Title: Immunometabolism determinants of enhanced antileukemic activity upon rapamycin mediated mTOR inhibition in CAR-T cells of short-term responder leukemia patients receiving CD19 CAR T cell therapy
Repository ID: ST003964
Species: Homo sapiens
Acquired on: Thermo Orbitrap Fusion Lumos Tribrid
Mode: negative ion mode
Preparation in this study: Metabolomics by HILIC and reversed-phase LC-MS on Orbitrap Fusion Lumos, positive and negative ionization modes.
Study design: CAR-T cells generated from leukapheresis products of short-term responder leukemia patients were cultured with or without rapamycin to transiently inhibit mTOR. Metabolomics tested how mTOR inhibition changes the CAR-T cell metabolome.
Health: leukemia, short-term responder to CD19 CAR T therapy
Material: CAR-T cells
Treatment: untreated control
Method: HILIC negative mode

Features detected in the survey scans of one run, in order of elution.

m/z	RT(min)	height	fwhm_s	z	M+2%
269.2486	0.06	4.2e5	5	1	-
115.0765	0.06	3.0e5	4	-	-
369.9974	0.06	2.2e5	4	-	-
178.9727	0.06	2.1e5	14	-	-
157.1235	0.06	1.8e5	6	-	-
143.1077	0.06	1.7e5	5	-	-
88.0040	0.06	1.6e5	23	-	-
117.0193	0.06	1.6e5	43	-	-
240.9697	0.06	1.5e5	12	-	-
129.0922	0.06	1.4e5	4	-	-
102.0642	0.06	1.2e5	2	-	-
146.0248	0.06	1.1e5	4	-	-
447.2705	0.06	1.0e5	2	-	-
171.1391	0.06	9.6e4	4	-	-
419.2393	0.06	8.8e4	2	-	-
157.0119	0.06	8.7e4	4	-	-
368.2419	0.06	8.2e4	3	-	-
213.1860	0.06	8.1e4	6	-	-
154.9962	0.06	7.8e4	3	-	-
170.0071	0.06	7.6e4	3	-	-
71.0138	0.06	7.3e4	9	-	-
299.9578	0.06	7.2e4	29	-	-
309.2052	0.06	6.5e4	2	-	-
146.0459	0.06	5.8e4	20	-	-
126.0197	0.06	5.8e4	17	-	-
260.9966	0.06	5.6e4	9	-	-
244.9654	0.06	5.2e4	16	-	-
208.9843	0.06	4.7e4	58	-	-
278.9873	0.06	4.7e4	59	-	-
84.0092	0.06	4.6e4	3	-	-
243.9681	0.06	4.3e4	25	-	-
143.9915	0.07	5.6e5	8	-	-
72.9931	0.07	4.1e5	47	-	-
379.2521	0.07	3.3e5	4	-	-
257.9473	0.07	2.8e5	29	-	-
351.2208	0.07	2.4e5	3	-	-
174.9469	0.07	1.8e5	14	-	-
241.2174	0.07	1.8e5	4	-	-
375.1791	0.07	1.6e5	54	-	-
85.0295	0.07	9.3e4	11	-	-
157.9708	0.07	8.2e4	4	-	-
314.9281	0.07	8.0e4	33	-	-
147.9466	0.07	7.6e4	61	-	-
77.0546	0.07	7.2e4	8	-	-
206.0219	0.07	6.2e4	4	-	-
312.2991	0.07	5.8e4	5	-	-
74.0328	0.07	4.4e4	19	-	-
185.1548	0.07	4.3e4	8	-	-
381.3740	0.07	4.3e4	30	-	-
197.8522	0.07	4.2e4	8	-	-
115.0037	0.08	5.2e5	16	1	-
290.9687	0.08	4.3e5	61	-	-
372.9721	0.08	1.9e5	11	1	-
243.9167	0.08	1.8e5	5	-	-
231.9436	0.08	1.0e5	4	-	-
378.1536	0.08	9.8e4	5	-	-
256.8463	0.08	9.7e4	6	-	-
198.9316	0.08	7.2e4	6	-	-
141.0237	0.08	5.8e4	8	-	-
141.0200	0.08	5.7e4	7	-	-
316.9215	0.08	5.4e4	2	-	-
118.9269	0.09	4.7e5	56	-	-
160.9355	0.09	2.3e5	56	-	-
243.8994	0.09	1.1e5	4	-	-
286.8839	0.09	6.2e4	3	-	-
238.9129	0.09	6.2e4	55	-	-
202.9063	0.09	6.1e4	3	-	-
235.9736	0.09	4.9e4	8	-	-
283.9632	0.09	4.8e4	22	-	-
162.9399	0.09	4.6e4	9	-	-
371.8616	0.09	4.6e4	3	-	-
236.9529	0.09	4.1e4	18	-	-
216.8538	0.10	2.7e5	9	-	-
116.9324	0.10	1.8e5	5	-	-
162.9138	0.10	7.1e4	5	-	-
217.8539	0.10	6.3e4	6	-	-
209.9490	0.10	5.8e4	6	-	-
225.9267	0.11	9.0e4	8	-	-
212.9109	0.11	5.7e4	20	-	-
281.8727	0.11	5.5e4	8	-	-
393.1014	0.11	4.1e4	6	-	-
194.9059	0.12	1.9e5	29	-	-
242.9665	0.12	7.3e4	16	-	-
410.1624	0.12	5.1e4	53	-	-
117.9325	0.12	4.6e4	50	-	-
234.9759	0.13	4.3e5	16	1	38
122.0328	0.13	1.2e5	48	-	-
128.9830	0.13	4.4e4	41	-	-
236.9924	0.13	4.4e4	11	-	-
94.9720	0.13	4.1e4	14	-	-
219.9776	0.14	9.2e4	13	-	-
346.0559	0.14	5.0e4	18	-	-
303.9524	0.14	4.9e4	15	-	-
196.8949	0.15	1.7e5	14	-	-
92.9749	0.15	9.9e4	24	-	-
99.0088	0.15	9.1e4	50	-	-
299.0062	0.15	7.1e4	13	-	-
159.9653	0.15	6.9e4	13	-	-
232.9755	0.16	2.7e5	12	-	-
201.0255	0.16	2.5e5	15	1	15
181.9473	0.16	1.7e5	14	-	-
113.0244	0.16	8.3e4	62	-	-
88.0150	0.16	7.4e4	7	-	-
111.0088	0.16	5.8e4	58	-	-
199.8508	0.16	4.4e4	11	-	-
121.0295	0.16	5.2e5	29	-	-
265.9290	0.16	1.2e5	17	-	-
213.8798	0.17	7.5e4	12	-	-
198.9834	0.17	6.4e4	15	-	-
114.9201	0.17	4.5e4	13	-	-
177.9033	0.17	4.5e4	20	-	-
191.0198	0.18	3.2e5	50	-	-
268.9422	0.18	1.2e5	12	-	-
88.9881	0.18	1.1e5	56	-	-
88.0150	0.18	9.5e4	32	-	-
305.0820	0.18	8.0e4	5	-	-
89.0214	0.19	1.3e5	70	-	-
100.0041	0.19	5.5e4	60	-	-
113.9943	0.20	2.7e5	16	-	-
245.9438	0.22	1.1e5	14	-	-
120.0568	0.22	6.8e4	31	-	-
243.9312	0.23	8.5e4	13	-	-
215.9600	0.26	9.0e4	12	-	-
131.0350	0.26	8.4e4	60	-	-
217.9604	0.26	7.3e4	7	-	-
124.0016	0.26	5.7e4	36	-	-
223.9543	0.26	4.7e4	29	-	-
255.8222	0.26	4.5e4	18	-	-
122.0248	0.28	6.6e4	60	-	-
213.0558	0.29	7.0e4	5	-	-
288.0096	0.32	7.9e4	17	-	-
257.1031	0.32	4.2e4	47	-	-
133.0142	0.33	4.3e4	39	-	-
356.1717	0.34	1.3e5	56	-	-
114.9206	0.36	5.3e4	11	-	-
111.0452	0.36	4.6e4	57	-	-
292.8914	0.38	4.7e4	55	-	-
112.9896	0.39	1.5e5	24	-	-
182.9976	0.39	5.0e4	7	-	-
131.0319	0.39	4.7e4	55	-	-
273.9784	0.39	4.3e4	36	-	-
264.9402	0.41	7.3e4	59	-	-
114.9205	0.41	5.0e4	15	-	-
242.4979	0.43	4.1e4	7	-	-
113.9943	0.44	2.7e5	12	-	-
226.1085	0.44	5.3e4	58	-	-
174.9540	0.46	5.2e4	58	-	-
201.1133	0.47	7.9e4	57	-	-
292.9459	0.47	4.6e4	49	-	-
173.0042	0.48	8.8e4	47	-	-
112.0041	0.48	7.9e4	67	-	-
256.9612	0.50	1.5e5	55	-	-
139.0150	0.50	7.0e4	67	-	-
196.9944	0.51	1.9e5	62	-	-
114.0197	0.51	1.3e5	71	-	-
396.1467	0.51	4.9e4	35	-	-
310.9021	0.51	4.2e4	38	-	-
139.8970	0.52	2.1e5	68	-	-
171.0775	0.52	1.6e5	61	-	-
102.0197	0.52	1.3e5	36	-	-
83.0251	0.52	1.1e5	87	-	-
141.8947	0.52	1.0e5	40	-	-
112.9917	0.52	9.4e4	3	-	-
485.0003	0.52	6.1e4	53	-	-
351.1347	0.52	6.0e4	49	-	-
316.8903	0.52	5.1e4	52	-	-
233.9243	0.52	4.7e4	55	-	-
103.0133	0.52	4.4e4	22	-	-
156.9985	0.53	8.5e4	60	-	-
94.9807	0.54	4.8e5	63	-	-
177.0921	0.54	4.1e4	7	-	-
263.9400	0.55	4.7e5	60	-	-
232.9247	0.55	2.6e5	57	-	-
305.9869	0.55	5.0e4	51	-	-
288.0293	0.55	5.0e4	11	-	-
144.0666	0.55	4.5e4	45	-	-
234.9210	0.56	5.5e4	53	-	-
120.0203	0.56	5.2e4	59	-	-
341.2698	0.56	4.4e4	52	-	-
287.9697	0.56	5.8e4	4	-	-
405.2681	0.56	5.2e4	44	-	-
287.9794	0.58	2.7e5	29	-	-
137.0276	0.59	4.2e4	50	-	-
114.9204	0.61	4.5e4	7	-	-
113.9943	0.62	2.5e5	6	-	-
158.9462	0.62	7.7e4	22	-	-
121.0139	0.62	4.8e4	56	-	-
86.0248	0.62	4.3e4	15	-	-
145.0870	0.63	4.7e4	51	-	-
217.1081	0.67	4.4e4	56	-	-
381.3741	0.68	4.2e4	22	-	-
329.1525	0.69	7.4e4	47	-	-
244.9760	0.69	6.0e4	59	-	-
126.9050	0.69	4.5e4	44	-	-
213.0768	0.69	4.4e4	51	-	-
160.9115	0.70	9.2e4	58	-	-
287.9698	0.70	6.0e4	5	-	-
109.0408	0.70	4.3e4	58	-	-
221.0307	0.71	7.9e4	49	-	-
328.1683	0.71	6.4e4	49	-	-
